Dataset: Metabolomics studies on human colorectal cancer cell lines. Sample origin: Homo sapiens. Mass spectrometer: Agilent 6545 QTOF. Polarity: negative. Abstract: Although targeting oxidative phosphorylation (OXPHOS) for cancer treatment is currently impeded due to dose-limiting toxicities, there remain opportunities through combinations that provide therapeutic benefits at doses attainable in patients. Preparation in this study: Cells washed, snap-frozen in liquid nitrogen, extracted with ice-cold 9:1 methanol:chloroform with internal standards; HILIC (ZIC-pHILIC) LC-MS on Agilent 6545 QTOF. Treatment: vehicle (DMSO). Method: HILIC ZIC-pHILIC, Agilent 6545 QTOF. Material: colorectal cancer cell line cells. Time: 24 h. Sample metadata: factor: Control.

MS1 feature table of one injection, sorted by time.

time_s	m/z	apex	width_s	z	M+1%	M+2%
1788	343.051	2.2e3	6	-	-	-
1788	209.028	2.1e3	5	-	-	-
1789	172.975	2.6e3	4	-	-	-
1789	335.041	2.3e3	11	-	-	-
1790	294.134	3.0e3	69	-	-	-
1790	433.071	2.9e3	6	-	-	-
1790	388.990	2.5e3	30	-	-	-
1790	166.070	2.3e3	20	-	-	-
1792	616.089	2.1e3	8	-	-	-
1792	451.101	2.5e3	8	-	-	-
1792	265.167	2.3e3	11	-	-	-
1792	617.099	2.3e3	28	-	-	-
1792	79.969	2.1e3	5	-	-	-
1793	331.001	6.8e3	28	-	-	-
1793	265.149	3.6e3	29	-	-	-
1793	308.150	2.1e3	55	-	-	-
1794	517.066	2.7e3	16	-	-	-
1794	189.048	2.1e3	18	-	-	-
1794	434.122	5.0e3	5	-	-	-
1794	90.021	4.5e3	121	-	-	-
1794	440.895	2.5e3	8	-	-	-
1795	254.002	3.0e3	16	-	-	-
1796	498.977	8.9e3	5	-	-	-
1796	604.114	7.2e3	87	-	-	-
1796	247.456	6.7e3	8	-	-	-
1796	344.999	5.6e3	28	-	-	-
1796	254.014	3.4e3	16	-	-	-
1796	288.993	2.1e3	7	-	-	-
1797	90.010	8.9e3	122	-	-	-
1797	716.603	2.3e3	30	-	-	-
1797	239.159	2.2e3	34	-	-	-
1797	298.912	2.1e3	7	-	-	-
1798	394.998	8.1e3	11	-	-	-
1798	430.995	3.2e3	9	-	-	-
1798	342.047	2.7e3	47	-	-	-
1801	494.994	8.5e3	9	-	-	-
1802	241.016	2.1e3	11	-	-	-
1802	436.111	8.1e3	6	-	-	-
1803	495.971	2.4e3	53	-	-	-
1804	373.104	3.1e3	30	-	-	-
1804	268.993	4.6e3	119	-	-	-
1804	788.180	4.1e3	73	-	-	-
1804	240.013	2.3e3	12	-	-	-
1804	693.971	2.1e3	64	-	-	-
1805	418.099	7.2e3	5	-	-	-
1805	255.252	5.9e3	53	-	-	-
1807	237.143	5.8e3	74	-	-	-
1807	247.459	5.8e3	15	-	-	-
1807	694.986	2.6e3	5	-	-	-
1808	86.011	5.1e3	89	-	-	-
1811	194.922	3.9e3	9	-	-	-
1811	144.060	9.4e3	4	-	-	-
1811	194.906	7.4e3	11	-	-	-
1811	238.996	5.6e3	5	-	-	-
1811	283.283	5.6e3	97	-	-	-
1811	93.034	4.3e3	5	-	-	-
1811	267.180	4.0e3	7	-	-	-
1811	116.929	3.5e3	11	-	-	-
1811	188.983	2.9e3	5	-	-	-
1811	178.994	2.4e3	3	-	-	-
1812	131.006	8.6e3	5	-	-	-
1812	267.160	8.3e3	5	1	24	-
1812	245.004	7.4e3	5	-	-	-
1812	195.004	5.7e3	5	-	-	-
1812	170.997	5.0e3	7	-	-	-
1812	605.108	4.9e3	67	-	-	-
1812	223.189	4.9e3	5	-	-	-
1812	480.970	4.7e3	60	-	-	-
1812	322.977	4.2e3	5	-	-	-
1812	372.974	3.7e3	5	-	-	-
1812	242.981	3.1e3	18	-	-	-
1812	240.998	3.0e3	51	-	-	-
1812	530.967	3.0e3	32	-	-	-
1812	92.996	2.9e3	5	-	-	-
1812	171.013	2.8e3	10	-	-	-
1812	472.963	2.8e3	6	-	-	-
1812	99.926	2.7e3	22	-	-	-
1812	422.969	2.6e3	7	-	-	-
1812	93.047	2.2e3	4	-	-	-
1813	295.002	8.7e3	4	-	-	-
1813	430.973	7.4e3	60	-	-	-
1813	688.950	6.0e3	8	-	-	-
1813	172.989	4.3e3	7	-	-	-
1813	265.154	4.2e3	3	-	-	-
1813	648.024	4.0e3	68	1	40	-
1813	199.006	3.0e3	8	-	-	-
1813	888.933	3.0e3	4	-	-	-
1813	272.883	2.9e3	9	-	-	-
1813	390.984	2.2e3	6	-	-	-
1813	738.943	2.2e3	5	-	-	-
1813	128.021	6.5e3	39	-	-	-
1813	364.893	5.5e3	21	-	-	-
1813	364.915	3.0e3	25	-	-	-
1813	398.064	2.6e3	65	-	-	-
1813	480.995	2.5e3	24	-	-	-
1813	290.989	2.3e3	3	-	-	-
1813	332.924	2.2e3	16	-	-	-
1813	440.980	2.2e3	6	-	-	-
1814	100.934	5.7e3	20	-	-	-
1814	376.030	3.7e3	91	-	-	-
